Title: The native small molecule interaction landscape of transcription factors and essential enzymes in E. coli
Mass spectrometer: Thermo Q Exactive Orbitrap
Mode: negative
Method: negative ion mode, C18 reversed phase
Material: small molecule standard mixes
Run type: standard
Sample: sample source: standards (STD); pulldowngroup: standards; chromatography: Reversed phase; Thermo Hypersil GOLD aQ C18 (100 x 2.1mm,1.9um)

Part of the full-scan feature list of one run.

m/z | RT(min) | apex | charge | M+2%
236.092 | 4.52 | 6.8e6 | 1 | -
386.055 | 4.52 | 3.6e6 | 1 | -
418.038 | 4.52 | 2.4e6 | 1 | 97
336.019 | 4.52 | 1.3e6 | 1 | 69
300.043 | 4.52 | 9.6e5 | 1 | 34
350.035 | 4.52 | 9.3e5 | 1 | 74
422.031 | 4.52 | 7.1e5 | - | -
314.058 | 4.52 | 5.5e5 | 1 | 37
364.901 | 4.52 | 3.1e5 | - | -
410.853 | 4.52 | 2.0e5 | - | -
311.222 | 4.52 | 1.7e5 | - | -
340.013 | 4.52 | 1.6e5 | - | -
592.809 | 4.52 | 1.4e5 | - | -
312.921 | 4.52 | 1.3e5 | - | -
388.883 | 4.52 | 1.2e5 | - | -
262.939 | 4.53 | 1.1e6 | - | -
292.913 | 4.53 | 3.5e5 | - | -
362.940 | 4.53 | 1.8e5 | - | -
360.942 | 4.53 | 1.7e5 | - | -
508.855 | 4.53 | 1.6e5 | - | -
506.821 | 4.53 | 1.5e5 | - | -
446.856 | 4.55 | 2.4e5 | 1 | -
473.282 | 4.55 | 2.1e5 | - | -
308.891 | 4.55 | 1.4e5 | - | -
544.857 | 4.55 | 1.3e5 | - | -
233.154 | 4.58 | 5.3e5 | 1 | -
325.238 | 4.60 | 2.6e5 | 1 | -
560.833 | 4.61 | 1.5e5 | - | -
407.280 | 4.66 | 5.1e5 | 1 | -
257.175 | 4.67 | 3.1e5 | - | -
310.923 | 4.69 | 6.1e5 | - | -
346.926 | 4.69 | 5.6e5 | 1 | -
294.946 | 4.69 | 3.3e5 | - | -
524.833 | 4.69 | 1.3e5 | - | -
428.916 | 4.69 | 1.3e5 | - | -
476.848 | 4.69 | 1.2e5 | - | -
260.941 | 4.70 | 2.3e6 | 1 | -
244.963 | 4.70 | 2.0e6 | 1 | 57
374.921 | 4.70 | 1.0e6 | - | -
378.881 | 4.70 | 5.2e5 | - | -
396.077 | 4.70 | 2.0e5 | - | -
459.875 | 4.70 | 1.8e5 | - | -
290.940 | 4.70 | 1.6e5 | - | -
377.920 | 4.70 | 1.4e5 | - | -
279.123 | 4.70 | 1.3e5 | - | -
501.134 | 4.72 | 3.0e5 | 1 | -
250.063 | 4.72 | 1.3e5 | - | -
171.138 | 4.74 | 1.8e6 | 1 | -
301.097 | 4.74 | 2.7e5 | - | -
285.119 | 4.74 | 1.3e5 | - | -
460.871 | 4.75 | 2.7e5 | - | -
604.826 | 4.78 | 1.3e5 | - | -
357.264 | 4.85 | 1.1e6 | 1 | -
269.212 | 4.86 | 4.3e5 | 1 | -
277.922 | 4.86 | 2.0e5 | - | -
444.893 | 4.86 | 1.9e5 | - | -
383.280 | 4.91 | 1.9e5 | 1 | -
326.901 | 4.91 | 1.4e5 | - | -
297.243 | 4.92 | 1.3e6 | 1 | -
250.144 | 4.94 | 3.3e5 | - | -
271.227 | 4.96 | 3.0e5 | 1 | -
381.113 | 4.96 | 1.5e5 | - | -
406.893 | 4.97 | 3.8e5 | - | -
518.841 | 4.97 | 1.2e5 | - | -
424.868 | 4.99 | 2.7e5 | - | -
205.159 | 4.99 | 1.7e5 | - | -
185.154 | 5.03 | 9.8e5 | 1 | -
238.953 | 5.03 | 4.0e5 | - | -
315.112 | 5.03 | 1.4e5 | - | -
438.848 | 5.05 | 4.9e5 | - | -
408.891 | 5.05 | 2.6e5 | - | -
358.944 | 5.05 | 1.4e5 | - | -
390.899 | 5.07 | 1.8e6 | 1 | -
376.919 | 5.07 | 7.6e5 | - | -
490.828 | 5.07 | 3.0e5 | - | -
290.940 | 5.07 | 1.7e5 | - | -
426.919 | 5.07 | 1.7e5 | - | -
458.873 | 5.08 | 5.8e5 | - | -
314.096 | 5.08 | 2.9e5 | - | -
475.852 | 5.08 | 1.6e5 | - | -
312.081 | 5.10 | 1.3e6 | 1 | 4
576.811 | 5.10 | 1.4e5 | - | -
588.828 | 5.11 | 3.9e5 | 1 | -
311.258 | 5.11 | 3.4e5 | - | -
346.068 | 5.11 | 3.2e5 | 1 | -
283.227 | 5.11 | 1.3e5 | - | -
367.284 | 5.14 | 2.2e5 | - | -
520.838 | 5.14 | 1.4e5 | - | -
478.197 | 5.16 | 6.9e7 | 1 | 5
514.174 | 5.16 | 8.0e6 | 1 | 31
590.827 | 5.16 | 2.0e5 | - | -
477.922 | 5.16 | 1.7e5 | - | -
478.481 | 5.16 | 1.4e5 | - | -
541.193 | 5.17 | 1.4e6 | 1 | 6
392.896 | 5.17 | 6.5e5 | 1 | -
593.159 | 5.17 | 2.7e5 | 1 | -
407.894 | 5.17 | 1.5e5 | - | -
648.798 | 5.17 | 1.3e5 | - | -
536.851 | 5.17 | 1.3e5 | 1 | -
311.073 | 5.19 | 6.2e5 | - | -
552.828 | 5.19 | 3.1e5 | - | -
423.872 | 5.19 | 1.6e5 | - | -
326.096 | 5.21 | 3.8e5 | 1 | -
604.805 | 5.21 | 3.2e5 | - | -
574.849 | 5.21 | 1.8e5 | - | -
442.896 | 5.22 | 2.9e5 | 1 | -
620.805 | 5.22 | 2.6e5 | - | -
505.880 | 5.22 | 2.3e5 | - | -
622.801 | 5.24 | 1.7e5 | - | -
606.826 | 5.24 | 1.7e5 | - | -
295.227 | 5.24 | 1.2e5 | - | -
474.851 | 5.28 | 7.1e5 | - | -
219.175 | 5.28 | 5.1e5 | 1 | -
405.181 | 5.30 | 2.6e6 | 1 | -
718.787 | 5.30 | 1.3e5 | - | -
199.169 | 5.35 | 5.1e6 | 1 | -
329.128 | 5.35 | 5.6e5 | 1 | -
313.150 | 5.35 | 2.4e5 | - | -
459.085 | 5.35 | 2.1e5 | - | -
443.108 | 5.35 | 2.0e5 | - | -
315.149 | 5.35 | 1.5e5 | - | -
297.243 | 5.39 | 8.2e5 | - | -
419.243 | 5.39 | 5.3e5 | 1 | -
223.028 | 5.39 | 2.7e5 | - | -
280.911 | 5.41 | 1.9e5 | - | -
299.259 | 5.42 | 6.7e5 | 1 | -
568.804 | 5.44 | 1.9e5 | - | -
245.190 | 5.44 | 1.8e5 | - | -
425.327 | 5.46 | 1.7e5 | 1 | -
354.896 | 5.47 | 2.5e5 | - | -
339.290 | 5.52 | 1.2e6 | 1 | -
538.849 | 5.52 | 1.2e5 | - | -
375.922 | 5.53 | 2.9e5 | - | -
666.793 | 5.58 | 1.4e5 | - | -
413.327 | 5.60 | 1.2e5 | - | -
343.144 | 5.64 | 1.5e5 | - | -
213.185 | 5.66 | 1.6e6 | 1 | -
536.834 | 5.66 | 4.7e5 | - | -
322.941 | 5.66 | 2.7e5 | - | -
636.781 | 5.68 | 2.8e5 | - | -
688.776 | 5.68 | 1.2e5 | - | -
422.871 | 5.71 | 7.0e5 | - | -
299.201 | 5.71 | 6.6e5 | 1 | -
522.853 | 5.71 | 2.1e5 | - | -
409.332 | 5.71 | 2.0e5 | - | -
242.220 | 5.71 | 1.6e5 | - | -
353.306 | 5.72 | 3.1e5 | - | -
549.853 | 5.72 | 2.8e5 | - | -
634.837 | 5.72 | 2.3e5 | - | -
355.321 | 5.72 | 1.2e5 | - | -
406.876 | 5.74 | 1.3e6 | - | -
474.864 | 5.74 | 1.6e5 | - | -
520.856 | 5.75 | 8.8e5 | - | -
506.876 | 5.77 | 2.5e5 | - | -
338.918 | 5.80 | 8.4e5 | - | -
681.295 | 5.80 | 2.0e5 | - | -
521.858 | 5.82 | 2.1e5 | - | -
650.815 | 5.83 | 3.0e5 | 1 | -
340.916 | 5.83 | 2.4e5 | - | -
636.836 | 5.83 | 1.2e5 | - | -
760.448 | 5.88 | 1.4e6 | 1 | 13
750.419 | 5.88 | 3.9e5 | 1 | 38
778.459 | 5.88 | 3.4e5 | 1 | -
678.809 | 5.88 | 2.7e5 | - | -
768.430 | 5.88 | 1.5e5 | - | -
942.403 | 5.88 | 1.4e5 | - | -
435.874 | 5.90 | 3.0e5 | - | -
662.832 | 5.91 | 2.0e5 | - | -
438.864 | 5.94 | 2.7e5 | - | -
227.201 | 5.96 | 8.3e6 | 1 | 1
357.159 | 5.96 | 6.3e5 | 1 | -
341.181 | 5.96 | 2.7e5 | 1 | 48
487.117 | 5.96 | 2.6e5 | - | -
471.139 | 5.96 | 2.3e5 | - | -
467.373 | 5.96 | 1.7e5 | - | -
548.851 | 6.02 | 1.1e6 | - | -
434.871 | 6.04 | 3.6e6 | - | -
792.790 | 6.05 | 1.5e5 | - | -
824.745 | 6.05 | 1.5e5 | - | -
381.337 | 6.07 | 1.1e6 | 1 | -
564.829 | 6.10 | 7.5e5 | - | -
253.217 | 6.11 | 9.9e5 | 1 | -
419.895 | 6.11 | 9.3e5 | - | -
582.822 | 6.11 | 2.8e5 | - | -
422.886 | 6.11 | 2.7e5 | - | -
339.919 | 6.11 | 1.6e5 | - | -
455.374 | 6.11 | 1.4e5 | - | -
498.868 | 6.11 | 1.3e5 | - | -
694.787 | 6.13 | 2.0e5 | - | -
301.217 | 6.15 | 2.6e5 | 1 | -
522.871 | 6.18 | 1.3e5 | - | -
550.848 | 6.19 | 3.3e5 | - | -
451.379 | 6.19 | 2.3e5 | 1 | -
229.025 | 6.21 | 1.7e5 | - | -
241.217 | 6.24 | 4.4e6 | 1 | -
395.352 | 6.24 | 3.1e5 | 1 | -
371.175 | 6.24 | 3.1e5 | - | -
355.197 | 6.24 | 1.4e5 | - | -
501.133 | 6.25 | 1.6e5 | - | -
279.232 | 6.28 | 7.7e5 | 1 | -
